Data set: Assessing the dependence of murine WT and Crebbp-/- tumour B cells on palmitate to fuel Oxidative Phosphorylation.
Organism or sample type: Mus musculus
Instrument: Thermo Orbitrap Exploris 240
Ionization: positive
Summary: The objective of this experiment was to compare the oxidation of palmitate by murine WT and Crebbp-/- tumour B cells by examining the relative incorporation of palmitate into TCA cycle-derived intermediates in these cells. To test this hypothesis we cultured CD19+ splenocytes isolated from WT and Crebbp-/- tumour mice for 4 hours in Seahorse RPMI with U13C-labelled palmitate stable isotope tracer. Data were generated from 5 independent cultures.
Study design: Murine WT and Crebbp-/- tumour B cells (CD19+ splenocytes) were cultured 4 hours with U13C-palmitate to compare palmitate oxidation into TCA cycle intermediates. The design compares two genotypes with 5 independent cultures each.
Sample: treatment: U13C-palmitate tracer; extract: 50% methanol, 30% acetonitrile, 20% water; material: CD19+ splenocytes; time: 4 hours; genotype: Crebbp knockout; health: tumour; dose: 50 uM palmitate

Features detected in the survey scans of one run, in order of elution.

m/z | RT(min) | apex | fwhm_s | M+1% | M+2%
230.175 | 5.99 | 5.8e4 | 36 | - | -
229.118 | 6.00 | 9.4e4 | 19 | - | -
317.171 | 6.00 | 5.9e4 | 31 | - | -
121.087 | 6.02 | 1.2e6 | 6 | - | -
116.068 | 6.02 | 1.2e6 | 12 | - | -
213.123 | 6.02 | 4.5e5 | 306 | - | -
331.172 | 6.02 | 2.4e5 | 18 | - | -
192.123 | 6.02 | 6.9e4 | 14 | - | -
343.259 | 6.02 | 5.8e4 | 12 | - | -
194.118 | 6.03 | 4.3e5 | 6 | - | -
185.117 | 6.03 | 5.9e4 | 42 | - | -
116.068 | 6.05 | 9.9e5 | 6 | - | -
116.087 | 6.05 | 2.9e5 | 8 | - | -
116.065 | 6.05 | 2.6e5 | 9 | - | -
332.175 | 6.05 | 1.0e5 | 19 | - | -
551.211 | 6.05 | 9.4e4 | 5 | 58 | -
243.134 | 6.05 | 6.4e4 | 85 | - | -
130.159 | 6.05 | 5.9e4 | 13 | - | -
451.244 | 6.05 | 5.8e4 | 14 | - | -
161.107 | 6.06 | 1.5e6 | 7 | - | -
117.068 | 6.06 | 6.3e5 | 7 | 9 | -
72.072 | 6.06 | 2.9e5 | 11 | - | -
309.148 | 6.06 | 2.5e5 | 18 | - | -
445.667 | 6.06 | 1.5e5 | 13 | - | -
355.187 | 6.06 | 1.5e5 | 7 | - | -
354.203 | 6.06 | 1.0e5 | 15 | - | -
288.600 | 6.06 | 8.8e4 | 9 | - | -
506.348 | 6.06 | 8.4e4 | 15 | - | -
328.156 | 6.06 | 8.4e4 | 19 | - | -
405.136 | 6.06 | 7.8e4 | 18 | - | -
215.158 | 6.06 | 7.2e4 | 75 | - | -
138.053 | 6.06 | 6.8e4 | 7 | - | -
139.018 | 6.06 | 6.4e4 | 25 | - | -
202.075 | 6.06 | 6.2e4 | 17 | - | -
239.164 | 6.06 | 5.9e4 | 10 | - | -
121.087 | 6.08 | 1.4e6 | 7 | - | -
231.134 | 6.08 | 5.9e5 | 20 | 16 | -
498.281 | 6.08 | 5.7e5 | 15 | 25 | 13
330.169 | 6.08 | 3.3e5 | 18 | - | -
371.123 | 6.08 | 2.1e5 | 8 | - | -
416.028 | 6.08 | 1.6e5 | 10 | - | -
194.048 | 6.08 | 1.5e5 | 16 | - | -
461.139 | 6.08 | 1.3e5 | 14 | - | -
394.144 | 6.08 | 1.1e5 | 7 | - | -
442.157 | 6.08 | 9.8e4 | 22 | - | -
157.097 | 6.08 | 9.8e4 | 21 | - | -
430.597 | 6.08 | 8.9e4 | 13 | 76 | -
226.993 | 6.08 | 8.4e4 | 30 | - | -
509.110 | 6.08 | 8.2e4 | 7 | - | -
74.079 | 6.08 | 8.0e4 | 10 | - | -
340.619 | 6.08 | 7.9e4 | 32 | - | -
216.159 | 6.08 | 6.9e4 | 24 | - | -
212.114 | 6.08 | 6.9e4 | 8 | - | -
330.158 | 6.08 | 6.8e4 | 20 | - | -
251.054 | 6.08 | 6.0e4 | 30 | - | -
71.068 | 6.09 | 3.6e5 | 10 | - | -
286.176 | 6.09 | 8.6e4 | 11 | - | -
240.588 | 6.09 | 7.8e4 | 7 | - | -
560.228 | 6.09 | 7.6e4 | 10 | - | -
283.132 | 6.09 | 6.5e4 | 10 | - | -
172.097 | 6.09 | 6.0e4 | 85 | - | -
272.222 | 6.09 | 5.7e4 | 17 | - | -
175.123 | 6.11 | 8.0e5 | 7 | - | -
116.054 | 6.11 | 2.5e5 | 8 | - | -
116.088 | 6.11 | 2.2e5 | 8 | - | -
73.075 | 6.11 | 1.8e5 | 12 | - | -
290.072 | 6.11 | 7.7e4 | 12 | - | -
160.035 | 6.11 | 6.9e4 | 10 | - | -
532.721 | 6.11 | 6.7e4 | 12 | - | -
867.341 | 6.11 | 6.6e4 | 11 | - | -
447.170 | 6.11 | 6.4e4 | 39 | - | -
526.432 | 6.11 | 5.6e4 | 32 | - | -
329.155 | 6.13 | 4.2e5 | 20 | - | -
282.120 | 6.13 | 3.9e5 | 12 | 15 | -
160.097 | 6.13 | 3.1e5 | 26 | - | -
116.075 | 6.13 | 2.4e5 | 9 | - | -
116.088 | 6.13 | 2.0e5 | 11 | - | -
195.123 | 6.13 | 9.0e4 | 12 | - | -
163.116 | 6.14 | 2.5e5 | 7 | - | -
314.269 | 6.14 | 7.1e4 | 19 | - | -
161.107 | 6.16 | 1.3e6 | 6 | - | -
164.143 | 6.16 | 5.1e5 | 15 | - | -
251.201 | 6.16 | 6.5e4 | 6 | - | -
121.087 | 6.17 | 8.5e5 | 5 | - | -
339.170 | 6.17 | 6.4e4 | 19 | - | -
97.991 | 6.17 | 6.0e4 | 25 | - | -
118.086 | 6.19 | 9.9e5 | 5 | - | -
634.271 | 6.19 | 1.0e5 | 39 | - | -
474.144 | 6.19 | 8.7e4 | 12 | - | -
229.199 | 6.19 | 8.0e4 | 6 | - | -
277.199 | 6.19 | 5.6e4 | 20 | - | -
163.116 | 6.20 | 4.4e5 | 4 | - | -
486.281 | 6.22 | 7.5e4 | 11 | - | -
551.210 | 6.22 | 6.8e4 | 11 | - | -
206.102 | 6.22 | 5.9e4 | 15 | - | -
388.342 | 6.24 | 6.4e4 | 20 | - | -
613.246 | 6.24 | 5.8e4 | 38 | - | -
146.081 | 6.25 | 4.2e5 | 11 | - | -
503.124 | 6.25 | 1.8e5 | 10 | 26 | 45
182.084 | 6.25 | 9.4e4 | 15 | - | -
405.172 | 6.25 | 8.0e4 | 13 | - | -
329.280 | 6.25 | 6.4e4 | 36 | - | -
641.684 | 6.25 | 6.3e4 | 10 | - | -
300.144 | 6.25 | 5.8e4 | 11 | - | -
92.071 | 6.25 | 5.7e4 | 14 | - | -
547.701 | 6.25 | 5.6e4 | 11 | - | -
327.008 | 6.27 | 1.1e5 | 30 | - | -
294.033 | 6.27 | 1.0e5 | 16 | - | -
368.600 | 6.27 | 6.7e4 | 13 | - | -
315.159 | 6.28 | 6.6e5 | 9 | 12 | -
323.175 | 6.28 | 3.5e5 | 7 | 15 | -
212.138 | 6.28 | 1.3e5 | 27 | - | -
401.195 | 6.28 | 7.6e4 | 12 | - | -
645.127 | 6.28 | 7.2e4 | 18 | - | -
370.186 | 6.28 | 5.6e4 | 21 | - | -
118.086 | 6.30 | 8.0e5 | 12 | - | -
292.036 | 6.30 | 2.9e5 | 14 | - | -
170.092 | 6.30 | 7.5e4 | 17 | - | -
226.180 | 6.30 | 6.8e4 | 20 | - | -
349.994 | 6.30 | 6.4e4 | 11 | - | -
383.205 | 6.30 | 6.4e4 | 13 | - | -
194.118 | 6.31 | 1.4e6 | 16 | - | -
345.003 | 6.31 | 5.8e4 | 20 | - | -
163.116 | 6.33 | 1.0e6 | 5 | - | -
229.122 | 6.33 | 1.2e5 | 10 | - | -
722.017 | 6.33 | 7.9e4 | 8 | - | -
337.125 | 6.33 | 6.4e4 | 8 | - | -
195.138 | 6.33 | 6.0e4 | 19 | - | -
79.230 | 6.33 | 6.0e4 | 4 | - | -
165.055 | 6.34 | 4.6e5 | 5 | - | -
212.109 | 6.34 | 1.5e5 | 7 | - | -
212.053 | 6.34 | 1.2e5 | 27 | - | -
716.026 | 6.34 | 1.1e5 | 7 | - | -
194.085 | 6.36 | 1.2e6 | 8 | - | -
393.169 | 6.36 | 2.0e5 | 9 | 22 | -
193.095 | 6.36 | 9.6e4 | 13 | - | -
147.044 | 6.36 | 6.2e4 | 10 | - | -
186.124 | 6.37 | 8.3e5 | 17 | - | -
333.169 | 6.37 | 7.5e5 | 8 | 10 | -
212.139 | 6.39 | 1.2e5 | 12 | - | -
394.047 | 6.39 | 6.4e4 | 23 | - | -
165.055 | 6.42 | 5.2e5 | 7 | 10 | -
164.143 | 6.42 | 4.9e5 | 69 | - | -
162.107 | 6.42 | 2.5e5 | 6 | - | -
136.076 | 6.42 | 2.1e5 | 9 | - | -
222.113 | 6.43 | 2.8e5 | 560 | - | -
79.230 | 6.43 | 1.6e5 | 6 | - | -
212.080 | 6.43 | 7.6e4 | 10 | - | -
123.044 | 6.43 | 5.6e4 | 9 | - | -
79.008 | 6.45 | 1.3e5 | 7 | - | -
117.102 | 6.45 | 8.0e4 | 16 | - | -
118.086 | 6.47 | 7.9e5 | 4 | - | -
103.039 | 6.47 | 5.8e5 | 6 | - | -
871.078 | 6.47 | 1.5e5 | 17 | - | -
195.138 | 6.47 | 6.7e4 | 16 | - | -
104.071 | 6.48 | 1.1e6 | 11 | - | -
177.043 | 6.48 | 6.3e5 | 8 | - | -
162.107 | 6.48 | 5.9e5 | 5 | - | -
162.101 | 6.48 | 9.6e4 | 11 | - | -
146.118 | 6.51 | 5.4e5 | 7 | - | -
79.452 | 6.51 | 2.2e5 | 7 | - | -
179.041 | 6.53 | 8.9e5 | 9 | - | -
103.039 | 6.53 | 7.8e5 | 6 | - | -
786.165 | 6.53 | 1.7e5 | 8 | 34 | -
557.053 | 6.53 | 6.2e4 | 17 | - | -
80.037 | 6.53 | 5.8e4 | 54 | - | -
177.044 | 6.54 | 9.9e5 | 6 | - | -
102.091 | 6.54 | 3.1e5 | 12 | - | -
162.141 | 6.54 | 1.6e5 | 10 | - | -
162.084 | 6.54 | 1.5e5 | 8 | - | -
85.029 | 6.54 | 7.9e4 | 7 | - | -
873.574 | 6.54 | 6.2e4 | 5 | - | -
162.116 | 6.56 | 7.1e5 | 9 | 20 | 95
198.089 | 6.56 | 4.7e5 | 8 | - | -
874.074 | 6.56 | 2.3e5 | 18 | - | -
606.062 | 6.56 | 2.2e5 | 20 | - | -
213.101 | 6.56 | 1.9e5 | 12 | - | -
79.008 | 6.57 | 3.3e5 | 5 | - | -
417.555 | 6.57 | 1.8e5 | 10 | - | -
604.065 | 6.57 | 1.6e5 | 14 | - | -
78.786 | 6.57 | 1.5e5 | 7 | - | -
603.066 | 6.57 | 1.2e5 | 12 | - | -
474.552 | 6.57 | 6.1e4 | 12 | - | -
552.060 | 6.59 | 5.3e5 | 18 | - | -
118.086 | 6.61 | 8.3e5 | 9 | - | -
79.230 | 6.61 | 4.7e5 | 9 | - | -
101.060 | 6.61 | 2.2e5 | 9 | - | -
608.059 | 6.61 | 1.4e5 | 22 | - | -
495.063 | 6.61 | 9.5e4 | 8 | - | -
877.070 | 6.61 | 9.3e4 | 21 | 66 | -
421.549 | 6.61 | 9.0e4 | 16 | 42 | -
870.080 | 6.61 | 5.6e4 | 21 | - | -
146.118 | 6.62 | 1.3e6 | 6 | 8 | -
85.076 | 6.62 | 9.9e5 | 7 | - | -
175.123 | 6.62 | 6.4e5 | 13 | - | -
181.038 | 6.62 | 5.0e5 | 13 | - | -
289.041 | 6.62 | 2.3e5 | 13 | - | -
79.674 | 6.62 | 2.2e5 | 9 | - | -
101.071 | 6.62 | 1.8e5 | 6 | - | -
395.048 | 6.62 | 1.5e5 | 8 | - | -
